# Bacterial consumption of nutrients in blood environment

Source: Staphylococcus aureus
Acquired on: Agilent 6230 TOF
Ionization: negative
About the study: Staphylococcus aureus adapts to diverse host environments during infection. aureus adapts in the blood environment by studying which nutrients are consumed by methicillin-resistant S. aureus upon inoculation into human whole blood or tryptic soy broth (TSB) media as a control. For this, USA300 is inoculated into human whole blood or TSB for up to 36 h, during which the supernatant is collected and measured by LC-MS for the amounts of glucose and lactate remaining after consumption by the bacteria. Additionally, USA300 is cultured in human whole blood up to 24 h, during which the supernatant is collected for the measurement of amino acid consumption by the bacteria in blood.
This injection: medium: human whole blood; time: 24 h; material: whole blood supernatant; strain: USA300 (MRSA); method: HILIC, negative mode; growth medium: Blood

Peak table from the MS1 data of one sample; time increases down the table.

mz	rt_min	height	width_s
447.201	1.30	2.4e4	10
291.056	1.30	2.0e4	11
433.219	1.30	2.0e4	7
176.898	1.30	1.7e4	6
571.493	1.30	1.4e4	5
436.114	1.30	1.3e4	8
735.452	1.30	7.6e3	8
241.112	1.30	6.3e3	6
343.071	1.31	1.6e4	9
537.410	1.33	3.2e4	5
481.313	1.33	2.8e4	5
591.460	1.33	2.2e4	5
503.344	1.33	2.2e4	5
501.332	1.33	2.1e4	4
230.969	1.33	2.0e4	9
465.353	1.33	2.0e4	4
150.039	1.33	1.8e4	4
447.342	1.33	1.8e4	5
463.341	1.33	1.6e4	4
575.440	1.33	1.3e4	4
249.965	1.33	1.3e4	20
386.120	1.33	1.1e4	4
142.985	1.33	1.1e4	4
461.332	1.33	1.1e4	4
138.887	1.33	9.5e3	6
362.144	1.35	3.2e4	9
215.033	1.35	3.1e4	5
146.043	1.35	2.6e4	12
388.118	1.35	2.5e4	10
345.074	1.35	2.4e4	8
152.013	1.35	2.3e4	8
340.074	1.35	2.2e4	7
116.034	1.35	2.2e4	10
434.135	1.35	2.2e4	10
499.312	1.35	1.6e4	4
263.075	1.35	1.5e4	12
631.460	1.35	1.1e4	4
204.088	1.36	3.0e4	5
392.118	1.36	2.7e4	10
296.066	1.36	2.7e4	4
335.233	1.36	2.2e4	4
370.084	1.36	2.2e4	6
452.092	1.36	1.8e4	8
491.234	1.36	1.4e4	6
967.022	1.38	2.2e4	8
985.031	1.38	1.9e4	8
1023.042	1.38	1.7e4	9
873.029	1.38	1.6e4	7
869.030	1.38	1.6e4	4
933.033	1.38	1.6e4	6
885.032	1.38	1.6e4	8
1003.040	1.38	1.6e4	7
973.041	1.38	1.6e4	8
999.043	1.38	1.5e4	8
1017.043	1.38	1.5e4	7
855.027	1.38	1.5e4	6
903.032	1.38	1.5e4	7
935.036	1.38	1.5e4	8
875.030	1.38	1.5e4	6
947.036	1.38	1.5e4	8
889.028	1.38	1.5e4	8
917.036	1.38	1.5e4	8
899.033	1.38	1.5e4	7
907.031	1.38	1.4e4	8
909.030	1.38	1.4e4	7
905.033	1.38	1.4e4	6
1093.048	1.38	1.4e4	6
943.033	1.38	1.4e4	6
915.032	1.38	1.4e4	8
887.028	1.38	1.4e4	7
1029.042	1.38	1.4e4	8
961.029	1.38	1.4e4	6
931.035	1.38	1.4e4	7
979.039	1.38	1.4e4	7
969.035	1.38	1.4e4	8
1025.040	1.38	1.4e4	5
867.029	1.38	1.4e4	6
929.034	1.38	1.4e4	6
991.039	1.38	1.4e4	8
927.033	1.38	1.4e4	7
949.040	1.38	1.4e4	8
941.036	1.38	1.3e4	7
843.028	1.38	1.3e4	7
925.032	1.38	1.3e4	7
799.021	1.38	1.3e4	7
989.039	1.38	1.3e4	8
997.041	1.38	1.3e4	6
911.029	1.38	1.3e4	7
977.037	1.38	1.3e4	7
963.041	1.38	1.3e4	5
847.022	1.38	1.3e4	6
971.036	1.38	1.3e4	7
871.026	1.38	1.3e4	7
975.038	1.38	1.3e4	7
1045.047	1.38	1.3e4	5
981.041	1.38	1.3e4	5
833.023	1.38	1.3e4	7
1031.041	1.38	1.3e4	6
821.028	1.38	1.3e4	4
993.040	1.38	1.3e4	6
